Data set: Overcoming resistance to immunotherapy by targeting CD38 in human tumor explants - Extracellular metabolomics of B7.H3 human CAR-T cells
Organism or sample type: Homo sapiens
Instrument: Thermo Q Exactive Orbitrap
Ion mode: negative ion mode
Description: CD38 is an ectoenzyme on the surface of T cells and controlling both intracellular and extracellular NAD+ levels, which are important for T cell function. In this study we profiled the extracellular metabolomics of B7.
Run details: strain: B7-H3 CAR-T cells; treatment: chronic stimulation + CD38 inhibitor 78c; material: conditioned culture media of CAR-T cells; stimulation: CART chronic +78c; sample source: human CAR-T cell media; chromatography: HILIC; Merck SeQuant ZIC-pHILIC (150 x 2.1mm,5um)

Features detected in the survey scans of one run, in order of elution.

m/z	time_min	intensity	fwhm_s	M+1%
373.084	10.28	2.9e5	12	-
208.028	10.29	1.1e6	16	-
378.065	10.29	5.9e5	14	-
316.065	10.29	5.4e5	12	-
109.029	10.29	4.6e5	13	-
157.014	10.29	3.6e5	16	-
301.067	10.29	2.8e5	13	-
218.030	10.31	1.7e6	44	-
355.051	10.31	4.0e5	16	-
379.069	10.33	2.1e6	5	-
215.032	10.33	1.8e6	5	-
365.053	10.33	1.6e6	13	13
219.051	10.33	9.0e5	10	-
381.083	10.33	5.7e5	10	-
335.042	10.33	5.5e5	5	-
383.064	10.33	5.1e5	6	-
339.057	10.33	4.8e5	12	-
178.072	10.33	4.7e5	5	-
364.057	10.33	3.5e5	15	-
371.046	10.33	2.7e5	20	-
132.868	10.33	2.7e5	7	-
382.079	10.35	2.0e6	13	15
274.002	10.35	3.0e5	14	-
296.037	10.37	1.3e6	18	-
396.076	10.37	3.1e5	10	-
168.990	10.39	9.3e5	9	-
347.042	10.39	7.8e5	17	-
361.017	10.41	2.5e6	9	14
379.031	10.41	8.6e5	22	-
191.010	10.41	7.3e5	9	-
468.958	10.41	3.0e5	27	-
313.003	10.43	7.7e5	21	-
147.023	10.43	5.2e5	13	-
395.027	10.43	4.9e5	10	-
250.986	10.43	3.7e5	18	-
129.014	10.43	3.6e5	8	-
299.038	10.43	3.4e5	13	-
173.026	10.43	3.3e5	15	-
351.037	10.43	3.0e5	10	-
306.968	10.43	2.7e5	7	-
